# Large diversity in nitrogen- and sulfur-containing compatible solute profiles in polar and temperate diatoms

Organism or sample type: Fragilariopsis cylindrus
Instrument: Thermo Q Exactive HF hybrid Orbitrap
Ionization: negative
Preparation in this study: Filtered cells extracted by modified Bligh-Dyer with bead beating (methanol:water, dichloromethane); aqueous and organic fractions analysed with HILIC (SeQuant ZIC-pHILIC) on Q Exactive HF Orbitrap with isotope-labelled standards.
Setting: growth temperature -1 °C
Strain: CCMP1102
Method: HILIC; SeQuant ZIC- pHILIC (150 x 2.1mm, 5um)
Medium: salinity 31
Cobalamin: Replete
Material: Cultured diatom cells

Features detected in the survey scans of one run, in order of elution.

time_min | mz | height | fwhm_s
11.99 | 68.013 | 5.5e5 | 5
11.99 | 163.062 | 5.3e5 | 4
11.99 | 118.040 | 5.3e5 | 5
11.99 | 107.043 | 5.0e5 | 4
11.99 | 123.055 | 5.0e5 | 19
11.99 | 98.024 | 4.9e5 | 88
11.99 | 82.029 | 4.8e5 | 10
11.99 | 171.067 | 4.7e5 | 5
11.99 | 133.051 | 4.4e5 | 11
11.99 | 216.135 | 4.3e5 | 11
11.99 | 189.078 | 3.0e5 | 9
11.99 | 138.066 | 2.8e5 | 8
11.99 | 134.035 | 2.6e5 | 4
11.99 | 93.008 | 2.5e5 | 15
11.99 | 121.040 | 2.3e5 | 10
11.99 | 160.051 | 2.1e5 | 15
11.99 | 72.008 | 1.8e5 | 12
11.99 | 191.056 | 1.2e5 | 11
11.99 | 185.083 | 1.1e5 | 5
12.01 | 136.051 | 5.8e5 | 4
12.01 | 122.035 | 5.7e5 | 4
12.01 | 95.024 | 4.4e5 | 4
12.01 | 172.062 | 3.2e5 | 4
12.01 | 65.997 | 2.6e5 | 6
12.01 | 198.078 | 2.5e5 | 15
12.01 | 190.073 | 2.0e5 | 4
12.01 | 177.078 | 1.7e5 | 8
12.01 | 88.003 | 9.0e4 | 7
12.02 | 187.987 | 1.9e5 | 29
12.04 | 114.019 | 5.8e5 | 15
12.04 | 114.935 | 3.5e5 | 6
12.04 | 133.026 | 2.2e5 | 12
12.04 | 141.001 | 2.0e5 | 13
12.04 | 237.125 | 1.6e5 | 10
12.05 | 154.011 | 5.2e5 | 31
12.05 | 308.162 | 2.3e5 | 14
12.05 | 87.019 | 1.2e5 | 11
12.07 | 61.009 | 1.7e5 | 8
12.08 | 284.268 | 8.2e4 | 8
12.10 | 173.046 | 1.9e5 | 25
12.11 | 61.017 | 2.6e5 | 14
12.11 | 449.166 | 2.2e5 | 12
12.13 | 129.018 | 6.9e5 | 25
12.13 | 162.040 | 2.6e5 | 16
12.13 | 60.979 | 2.5e5 | 18
12.14 | 92.024 | 6.1e5 | 11
12.14 | 98.024 | 5.1e5 | 99
12.14 | 116.933 | 1.3e5 | 12
12.16 | 61.115 | 7.5e5 | 4
12.16 | 60.869 | 7.1e5 | 4
12.16 | 66.009 | 4.3e5 | 8
12.16 | 60.967 | 2.6e5 | 14
12.16 | 144.029 | 1.2e5 | 7
12.17 | 73.028 | 4.9e5 | 13
12.17 | 163.024 | 1.9e5 | 29
12.17 | 115.075 | 1.6e5 | 6
12.17 | 203.067 | 1.5e5 | 11
12.17 | 297.046 | 9.6e4 | 7
12.19 | 167.997 | 3.9e5 | 12
12.19 | 170.009 | 2.1e5 | 10
12.19 | 120.037 | 1.6e5 | 14
12.19 | 177.040 | 1.4e5 | 15
12.19 | 148.952 | 1.1e5 | 10
12.21 | 77.053 | 7.1e5 | 9
12.21 | 195.029 | 2.2e5 | 15
12.21 | 184.062 | 1.3e5 | 10
12.21 | 166.061 | 1.2e5 | 8
12.22 | 300.034 | 2.7e5 | 9
12.22 | 88.003 | 1.5e5 | 12
12.22 | 636.201 | 1.2e5 | 18
12.22 | 112.998 | 9.7e4 | 12
12.24 | 157.051 | 6.8e5 | 7
12.24 | 121.051 | 6.6e5 | 7
12.24 | 122.035 | 6.4e5 | 7
12.24 | 130.040 | 6.3e5 | 6
12.24 | 163.062 | 6.1e5 | 6
12.24 | 175.061 | 6.0e5 | 16
12.24 | 150.066 | 5.7e5 | 7
12.24 | 186.078 | 5.4e5 | 4
12.24 | 276.989 | 5.0e5 | 9
12.24 | 134.035 | 4.7e5 | 11
12.24 | 124.051 | 3.6e5 | 7
12.24 | 149.046 | 3.2e5 | 17
12.24 | 111.055 | 3.1e5 | 15
12.24 | 61.004 | 2.9e5 | 15
12.24 | 173.083 | 2.7e5 | 29
12.24 | 99.008 | 2.2e5 | 15
12.24 | 116.024 | 1.8e5 | 10
12.24 | 97.040 | 1.5e5 | 16
12.24 | 200.986 | 1.2e5 | 7
12.24 | 166.996 | 1.0e5 | 8
12.24 | 135.055 | 9.5e4 | 10
12.25 | 118.040 | 5.3e5 | 14
12.25 | 146.072 | 1.7e5 | 5
12.27 | 174.088 | 4.8e5 | 15
12.27 | 256.237 | 7.6e4 | 8
12.28 | 185.003 | 1.9e5 | 10
12.28 | 143.107 | 1.2e5 | 13
12.31 | 60.869 | 6.3e5 | 8
12.31 | 60.979 | 2.5e5 | 23
12.31 | 274.105 | 1.5e5 | 12
12.33 | 171.006 | 3.7e5 | 15
12.33 | 166.014 | 1.1e5 | 7
12.35 | 229.048 | 2.3e5 | 9
12.35 | 111.008 | 1.1e5 | 9
12.36 | 60.967 | 2.5e5 | 5
12.36 | 141.001 | 1.2e5 | 17
12.38 | 181.014 | 3.2e5 | 10
12.39 | 115.075 | 1.3e5 | 9
12.42 | 253.050 | 3.8e5 | 11
12.42 | 606.075 | 3.2e5 | 10
12.42 | 239.034 | 1.9e5 | 13
12.42 | 194.004 | 1.8e5 | 21
12.42 | 111.019 | 1.6e5 | 39
12.42 | 72.992 | 1.0e5 | 10
12.42 | 122.966 | 8.9e4 | 11
12.44 | 194.905 | 2.7e5 | 16
12.44 | 164.035 | 1.3e5 | 11
12.46 | 78.958 | 1.7e5 | 23
12.47 | 300.049 | 3.4e5 | 15
12.47 | 96.969 | 3.0e5 | 19
12.47 | 193.035 | 1.7e5 | 18
12.47 | 345.011 | 1.3e5 | 9
12.47 | 171.011 | 1.2e5 | 5
12.49 | 61.115 | 7.5e5 | 15
12.49 | 503.162 | 6.2e5 | 29
12.50 | 61.004 | 6.2e5 | 7
12.50 | 61.027 | 3.3e5 | 48
12.50 | 149.046 | 1.3e5 | 5
12.52 | 172.957 | 5.9e5 | 22
12.54 | 60.869 | 7.4e5 | 17
12.54 | 60.957 | 3.3e5 | 31
12.54 | 214.081 | 2.4e5 | 31
12.54 | 422.205 | 1.9e5 | 8
12.54 | 222.915 | 1.2e5 | 12
12.55 | 60.982 | 5.9e5 | 11
12.55 | 87.019 | 1.3e5 | 8
12.57 | 121.028 | 7.5e5 | 14
12.57 | 148.952 | 1.1e5 | 19
12.58 | 486.187 | 4.4e5 | 12
12.58 | 219.062 | 1.6e5 | 9
12.58 | 91.021 | 1.3e5 | 42
12.58 | 101.060 | 1.3e5 | 17
12.58 | 284.268 | 1.0e5 | 9
12.60 | 120.056 | 6.8e5 | 8
12.60 | 131.035 | 6.5e5 | 13
12.60 | 171.067 | 6.0e5 | 13
12.60 | 130.040 | 5.6e5 | 10
12.60 | 133.051 | 4.1e5 | 14
12.60 | 90.009 | 3.8e5 | 7
12.60 | 162.067 | 3.2e5 | 13
12.60 | 61.027 | 3.1e5 | 13
12.60 | 144.056 | 2.5e5 | 17
12.60 | 570.292 | 2.3e5 | 10
12.60 | 93.008 | 2.2e5 | 22
12.60 | 119.024 | 2.2e5 | 18
12.60 | 172.062 | 2.2e5 | 24
12.60 | 160.051 | 2.1e5 | 13
12.60 | 146.072 | 2.0e5 | 20
12.60 | 133.059 | 1.2e5 | 5
12.60 | 108.039 | 1.2e5 | 15
12.61 | 121.051 | 5.8e5 | 14
12.61 | 100.039 | 1.1e5 | 5
12.63 | 116.024 | 2.0e5 | 16
12.63 | 187.062 | 1.9e5 | 16
12.63 | 173.046 | 1.5e5 | 18
12.63 | 108.056 | 1.4e5 | 8
12.63 | 500.204 | 1.3e5 | 9
12.64 | 416.145 | 6.4e5 | 14
12.64 | 632.276 | 3.7e5 | 10
12.64 | 375.132 | 3.5e5 | 14
12.64 | 545.177 | 2.9e5 | 11
12.64 | 355.154 | 2.0e5 | 10
12.64 | 389.126 | 1.7e5 | 10
12.64 | 244.142 | 1.4e5 | 14
12.66 | 103.003 | 2.9e5 | 11
12.66 | 61.017 | 2.1e5 | 43
12.67 | 148.051 | 6.6e5 | 16
12.67 | 68.013 | 6.4e5 | 7
12.67 | 136.051 | 6.2e5 | 7
12.67 | 134.035 | 6.1e5 | 4
12.67 | 92.024 | 5.9e5 | 18
12.67 | 82.029 | 5.0e5 | 8
12.67 | 81.045 | 4.9e5 | 6
12.67 | 122.035 | 4.8e5 | 10
12.67 | 82.040 | 4.7e5 | 7
12.67 | 66.009 | 4.7e5 | 9
12.67 | 150.066 | 3.5e5 | 18
12.67 | 110.035 | 3.4e5 | 10
12.67 | 107.024 | 3.2e5 | 10
12.67 | 108.019 | 3.1e5 | 7
12.67 | 121.040 | 2.8e5 | 15
12.67 | 111.055 | 2.7e5 | 15
12.67 | 125.035 | 2.5e5 | 10
12.67 | 97.040 | 1.8e5 | 13
12.67 | 134.071 | 1.8e5 | 10
12.67 | 202.073 | 1.7e5 | 16
12.67 | 113.035 | 1.4e5 | 13
12.67 | 61.009 | 1.4e5 | 16
12.67 | 112.998 | 1.4e5 | 11
